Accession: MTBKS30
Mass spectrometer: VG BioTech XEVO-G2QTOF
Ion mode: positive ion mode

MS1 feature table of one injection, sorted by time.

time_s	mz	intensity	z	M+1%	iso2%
301	171.993	3.1e2	-	-	-
302	423.284	4.4e2	-	-	-
302	810.370	4.4e2	-	-	-
302	423.297	3.2e2	-	-	-
302	171.149	4.1e2	-	-	-
303	128.951	5.0e2	-	-	-
303	665.309	3.9e2	-	-	-
303	551.228	3.5e2	-	-	-
303	647.296	4.6e2	-	-	-
304	794.362	3.5e2	-	-	-
304	794.348	4.9e2	1	35	-
305	739.352	5.3e2	-	-	-
305	534.229	5.1e2	-	-	-
305	739.331	2.9e2	-	-	-
305	794.347	4.1e2	-	-	-
306	551.233	5.2e2	-	-	-
306	739.335	3.8e2	-	-	-
306	130.966	5.5e2	-	-	-
307	186.958	3.6e2	-	-	-
307	237.127	3.0e2	-	-	-
307	607.159	2.9e2	-	-	-
308	254.154	6.6e2	-	-	-
309	237.127	3.2e2	-	-	-
309	441.295	3.2e2	-	-	-
310	182.987	3.2e2	-	-	-
310	158.004	3.7e2	-	-	-
310	677.284	3.2e2	-	-	-
310	365.140	3.8e2	-	-	-
311	572.272	4.9e2	-	-	-
311	169.977	5.1e2	-	-	-
312	110.020	5.9e2	-	-	-
312	535.237	5.3e2	1	41	-
314	404.190	5.7e2	-	-	-
314	611.287	6.5e2	-	-	-
314	278.130	3.3e2	-	-	-
314	1215.568	3.4e2	-	-	-
314	123.080	6.8e2	-	-	-
314	611.304	5.4e2	-	-	-
314	1032.522	3.2e2	-	-	-
315	277.633	4.7e2	2	50	-
315	284.172	3.6e2	-	-	-
315	286.637	4.4e2	-	-	-
315	302.184	3.7e2	-	-	-
315	593.275	3.2e2	-	-	-
315	777.336	3.4e2	-	-	-
316	611.281	3.3e2	-	-	-
316	153.125	3.2e2	-	-	-
316	170.089	4.8e2	-	-	-
316	115.074	3.1e2	-	-	-
316	424.192	3.8e2	-	-	-
317	415.637	3.9e2	-	-	-
317	356.666	3.0e2	2	38	-
317	388.681	3.0e2	-	-	-
317	379.670	7.3e2	-	-	-
317	348.671	3.5e2	2	40	-
317	308.095	3.1e2	-	-	-
317	778.343	4.2e2	1	28	-
317	777.324	3.0e2	-	-	-
317	388.674	5.3e2	2	27	-
317	115.077	3.4e2	-	-	-
318	371.668	3.7e2	-	-	-
318	610.277	5.1e2	-	-	-
318	295.629	4.9e2	-	-	-
318	169.978	4.8e2	-	-	-
318	112.018	6.0e2	-	-	-
318	797.368	5.9e2	1	47	-
318	797.345	4.6e2	-	-	-
318	361.661	3.7e2	-	-	-
318	155.106	3.1e2	-	-	-
318	186.956	3.8e2	-	-	-
318	776.356	6.7e2	-	-	-
318	591.269	3.7e2	-	-	-
319	128.950	4.5e2	-	-	-
319	370.665	7.8e2	-	-	-
319	422.198	3.0e2	-	-	-
320	721.334	3.0e2	-	-	-
320	451.250	3.3e2	-	-	-
320	609.266	4.1e2	-	-	-
320	591.163	3.1e2	-	-	-
320	776.337	3.3e2	-	-	-
320	155.107	3.2e2	-	-	-
321	283.167	6.9e2	-	-	-
321	568.224	4.5e2	-	-	-
321	549.217	4.5e2	-	-	-
321	381.142	3.9e2	-	-	-
321	265.158	3.0e2	-	-	-
321	283.172	5.5e2	-	-	-
322	553.248	3.8e2	1	34	-
322	565.210	3.5e2	-	-	-
322	123.084	4.0e2	-	-	-
322	721.324	3.2e2	-	-	-
322	155.106	3.1e2	-	-	-
322	533.234	3.2e2	-	-	-
322	130.968	3.2e2	-	-	-
322	794.346	7.8e2	-	-	-
323	794.356	6.6e2	-	-	-
323	552.246	5.8e2	1	43	-
323	283.165	3.1e2	-	-	-
323	720.327	5.2e2	-	-	-
323	585.224	4.2e2	1	39	-
323	351.155	2.9e2	2	62	-
323	565.201	5.4e2	-	-	-
323	533.227	4.8e2	-	-	-
323	351.160	3.1e2	2	58	-
323	565.217	4.4e2	-	-	-
323	128.948	3.0e2	-	-	-
323	590.276	4.5e2	-	-	-
323	471.268	3.7e2	-	-	-
323	169.977	5.4e2	-	-	-
324	463.204	2.9e2	-	-	-
324	552.247	3.6e2	-	-	-
324	110.023	3.6e2	-	-	-
324	720.324	4.8e2	-	-	-
324	740.350	5.1e2	-	-	-
324	576.305	3.7e2	-	-	-
324	169.980	3.6e2	-	-	-
324	155.107	3.6e2	-	-	-
325	471.275	4.7e2	-	-	-
325	424.292	7.5e2	-	-	-
325	551.249	6.5e2	-	-	-
325	405.275	4.6e2	-	-	-
325	424.281	4.3e2	-	-	-
325	471.270	3.8e2	-	-	-
325	619.281	4.2e2	-	-	-
325	576.296	4.2e2	1	41	-
325	443.294	4.0e2	-	-	-
325	709.376	3.2e2	-	-	-
325	709.358	4.3e2	-	-	-
325	405.282	5.9e2	-	-	-
325	689.355	3.1e2	-	-	-
325	422.194	3.2e2	-	-	-
326	443.308	4.6e2	-	-	-
326	501.322	5.2e2	1	41	-
326	255.210	5.0e2	-	-	-
326	805.352	6.5e2	-	-	-
326	806.329	3.8e2	-	-	-
326	424.290	7.1e2	-	-	-
326	405.270	3.7e2	-	-	-
326	422.202	3.3e2	-	-	-
327	785.409	4.6e2	-	-	-
327	405.288	3.5e2	-	-	-
327	738.346	6.2e2	-	-	-
327	769.382	4.0e2	-	-	-
327	796.365	4.0e2	-	-	-
327	592.295	4.1e2	-	-	-
327	466.265	3.6e2	-	-	-
327	805.368	3.3e2	1	24	-
327	738.335	3.8e2	1	36	-
328	186.959	3.6e2	-	-	-
328	797.365	3.4e2	-	-	-
328	459.166	3.1e2	-	-	-
328	796.354	3.9e2	-	-	-
328	575.297	3.0e2	-	-	-
329	767.396	6.5e2	-	-	-
329	551.231	7.3e2	-	-	-
329	574.299	4.8e2	-	-	-
329	112.020	3.8e2	-	-	-
329	547.207	4.6e2	-	-	-
329	575.286	4.0e2	-	-	-
329	285.184	3.1e2	-	-	-
329	112.017	6.9e2	-	-	-
330	283.209	3.7e2	-	-	-
330	285.187	3.4e2	-	-	-
330	435.254	6.2e2	-	-	-
330	143.071	6.0e2	-	-	-
330	409.169	5.6e2	1	23	-
330	365.142	4.2e2	-	-	-
330	425.301	2.9e2	-	-	-
330	453.265	5.3e2	-	-	-
330	365.135	3.0e2	-	-	-
330	128.951	4.1e2	-	-	-
330	408.264	6.6e2	-	-	-
330	534.217	4.2e2	-	-	-
330	169.981	3.8e2	-	-	-
330	593.293	5.4e2	-	-	-
331	737.330	3.8e2	1	58	-
331	551.234	7.3e2	-	-	-
331	409.167	4.7e2	-	-	-
331	453.258	3.2e2	-	-	-
331	574.285	4.8e2	-	-	-
332	533.211	4.9e2	-	-	-
332	188.958	3.5e2	-	-	-
332	169.982	4.7e2	-	-	-
332	169.978	4.2e2	-	-	-
332	130.967	3.7e2	-	-	-
333	739.356	3.6e2	-	-	-
333	778.361	3.3e2	1	61	-
334	549.210	4.0e2	-	-	-
334	128.949	3.5e2	-	-	-
334	451.247	3.6e2	-	-	-
334	110.018	3.9e2	-	-	-
334	171.090	3.4e2	-	-	-
334	547.216	3.2e2	1	51	-
335	618.272	3.9e2	-	-	-
335	618.253	5.8e2	-	-	-
335	525.268	4.6e2	-	-	-
335	431.226	4.2e2	-	-	-
335	299.162	4.2e2	-	-	-
335	139.110	3.2e2	-	-	-
335	529.188	3.4e2	-	-	-
335	586.220	4.7e2	-	-	-
335	566.208	5.5e2	-	-	-
335	468.251	5.0e2	-	-	-
335	567.217	4.2e2	-	-	-
335	1123.512	3.4e2	-	-	-
335	450.228	3.0e2	-	-	-
335	639.196	6.0e2	1	35	-
335	431.219	4.0e2	-	-	-
335	450.235	3.8e2	-	-	-
336	1103.500	5.4e2	-	-	-
336	1165.436	4.4e2	-	-	-
336	299.167	3.6e2	-	-	-
336	505.268	3.5e2	-	-	-
336	1104.490	3.2e2	-	-	-
336	124.083	3.0e2	-	-	-
336	655.158	3.0e2	-	-	-
336	1183.431	3.5e2	-	-	-
336	1204.469	6.2e2	-	-	-
336	1085.478	5.7e2	-	-	-
336	1165.448	3.7e2	1	85	-
336	618.261	5.5e2	-	-	-
336	299.163	4.4e2	-	-	-
336	317.175	4.0e2	-	-	-
336	487.270	3.3e2	-	-	-
337	1085.488	2.9e2	-	-	-
337	565.195	5.3e2	-	-	-
338	139.112	3.6e2	-	-	-
338	595.230	4.0e2	-	-	-
338	405.284	3.7e2	-	-	-
339	595.240	4.3e2	-	-	-
339	483.312	3.7e2	-	-	-
339	405.278	3.7e2	-	-	-
339	722.343	7.3e2	-	-	-
339	130.965	4.1e2	-	-	-
340	423.290	5.1e2	-	-	-
340	406.206	4.5e2	-	-	-
340	595.236	3.6e2	-	-	-
340	128.950	4.0e2	-	-	-
340	576.302	3.9e2	1	49	-
341	722.337	5.9e2	-	-	-
342	533.223	3.2e2	-	-	-
342	548.321	5.4e2	-	-	-
342	110.019	4.3e2	-	-	-
342	521.287	3.4e2	-	-	-
342	541.229	3.9e2	-	-	-
342	535.240	3.3e2	-	-	-
343	1005.519	4.0e2	1	41	-
343	405.279	5.1e2	-	-	-
343	541.219	3.5e2	-	-	-
343	767.396	3.8e2	1	57	-
343	805.347	3.3e2	-	-	-
343	707.370	6.6e2	-	-	-
343	486.257	4.0e2	-	-	-
343	784.410	3.5e2	-	-	-
343	767.369	3.2e2	-	-	-
345	707.356	5.0e2	-	-	-
345	451.251	4.0e2	1	29	-
345	169.974	4.5e2	-	-	-
345	123.080	5.8e2	1	11	-
345	423.296	4.2e2	-	-	-
346	531.200	3.1e2	-	-	-
347	186.958	3.3e2	-	-	-
347	169.979	3.6e2	-	-	-
347	441.286	3.1e2	-	-	-
347	441.295	4.9e2	-	-	-
348	533.223	3.0e2	-	-	-
348	110.020	5.6e2	-	-	-
349	125.096	3.5e2	-	-	-
349	186.954	2.9e2	-	-	-
349	186.956	3.6e2	-	-	-
350	112.018	6.0e2	-	-	-
350	169.976	4.8e2	-	-	-
350	441.302	4.5e2	-	-	-
350	319.192	3.4e2	-	-	-
350	171.100	4.8e2	-	-	-
350	723.352	3.9e2	-	-	-
351	1089.478	3.1e2	-	-	-
351	1072.481	4.7e2	-	-	-
351	171.104	3.2e2	-	-	-
351	623.189	6.1e2	1	42	18
351	1153.445	3.3e2	-	-	-
351	488.278	3.3e2	-	-	-
351	550.238	6.1e2	-	-	-
351	570.231	5.9e2	-	-	-
351	1035.507	4.3e2	-	-	-
351	415.224	4.1e2	-	-	-
352	283.170	6.9e2	-	-	-
352	1035.453	4.1e2	-	-	-
352	1153.477	5.3e2	-	-	-
352	570.242	5.3e2	-	-	-
352	1036.473	7.2e2	-	-	-
352	434.246	4.3e2	-	-	-
352	1135.442	4.3e2	-	-	-
352	937.509	4.0e2	-	-	-
352	1133.419	7.4e2	-	-	-
352	605.184	3.3e2	-	-	-
352	736.314	3.3e2	-	-	-
353	382.137	7.2e2	-	-	-
353	1055.489	7.0e2	-	-	-
353	416.233	3.2e2	-	-	-
353	383.136	3.1e2	-	-	-
353	1019.486	3.0e2	-	-	-
353	124.084	5.1e2	-	-	-
353	1091.553	3.4e2	-	-	-
353	1017.469	7.3e2	-	-	-
353	513.188	5.9e2	-	-	-
353	1135.421	4.6e2	-	-	-
353	1115.419	3.8e2	-	-	-
353	1098.433	3.4e2	-	-	-
353	434.240	5.9e2	-	-	-
353	452.255	7.0e2	-	-	-
353	151.075	5.7e2	-	-	-
353	513.198	5.4e2	-	-	-
353	623.209	4.9e2	-	-	-
353	630.290	3.9e2	-	-	-
353	1173.463	7.0e2	1	32	-
353	1036.455	5.7e2	-	-	-
353	416.228	3.7e2	-	-	-
353	1170.982	3.0e2	-	-	-
353	265.162	5.1e2	-	-	-
353	1153.431	4.9e2	-	-	-
353	1092.529	4.7e2	-	-	-
353	1097.427	4.1e2	-	-	-
353	973.525	4.0e2	-	-	-
354	1092.515	6.0e2	-	-	-
354	1169.965	4.8e2	1	61	-
354	612.281	3.8e2	-	-	-
354	1019.466	3.1e2	-	-	-
354	124.080	4.7e2	-	-	-
354	171.085	3.6e2	-	-	-
354	1115.436	3.9e2	-	-	-
354	603.271	3.9e2	-	-	-
354	1154.446	3.3e2	1	44	-
354	126.099	6.7e2	-	-	-
354	937.510	4.2e2	-	-	-
354	955.517	3.6e2	-	-	-
354	1018.470	5.4e2	-	-	-
354	1092.497	4.8e2	-	-	-
354	623.204	5.9e2	-	-	-
354	1135.472	3.6e2	-	-	-
354	109.064	3.6e2	-	-	-
354	452.263	3.4e2	-	-	-
354	95.085	4.2e2	-	-	-
354	107.086	5.6e2	-	-	-
354	973.541	5.0e2	-	-	-
354	1169.976	4.7e2	-	-	-
355	284.172	3.1e2	-	-	-
355	513.206	4.4e2	-	-	-
355	1037.464	3.4e2	-	-	-
355	623.186	5.5e2	-	-	-
355	1134.465	5.2e2	-	-	-
355	1091.483	4.8e2	-	-	-
355	1055.489	4.2e2	-	-	-
355	1152.436	5.2e2	-	-	-
355	602.286	4.1e2	-	-	-
356	265.161	3.3e2	-	-	-
356	1036.489	5.0e2	-	-	-
356	680.189	3.1e2	-	-	-
356	570.243	6.5e2	-	-	-
356	1036.471	5.3e2	-	-	-
356	551.214	3.4e2	-	-	-
356	1153.479	3.5e2	1	41	-
356	451.260	4.3e2	-	-	-
356	630.289	3.3e2	-	-	-
356	434.239	3.2e2	-	-	-
356	630.300	4.7e2	-	-	-
356	283.167	3.8e2	1	24	-
356	1035.470	5.4e2	-	-	-
357	171.097	3.1e2	-	-	-
357	126.098	3.6e2	-	-	-
357	602.265	6.0e2	-	-	-
357	169.975	3.0e2	-	-	-
358	169.978	3.2e2	-	-	-
358	381.133	3.6e2	-	-	-
358	600.303	6.3e2	-	-	-
358	110.023	3.0e2	-	-	-
359	600.295	6.4e2	-	-	-
359	169.975	4.6e2	-	-	-
359	154.989	3.0e2	-	-	-
360	169.978	3.7e2	-	-	-
360	128.948	3.2e2	-	-	-
360	110.020	5.3e2	-	-	-
360	186.958	3.4e2	-	-	-
361	568.224	4.4e2	-	-	-
361	128.951	4.2e2	-	-	-
361	299.159	3.6e2	-	-	-
362	281.155	3.6e2	-	-	-
362	211.136	4.9e2	-	-	-
362	548.321	4.2e2	-	-	-
362	541.221	3.8e2	-	-	-
363	520.293	4.3e2	-	-	-
363	193.123	3.1e2	-	-	-
363	130.968	3.5e2	-	-	-
363	548.326	3.0e2	-	-	-
363	151.112	3.0e2	-	-	-
363	186.955	3.6e2	-	-	-
364	211.133	6.7e2	1	22	-
364	567.217	4.5e2	-	-	-
364	130.965	3.8e2	-	-	-
364	110.020	5.5e2	-	-	-
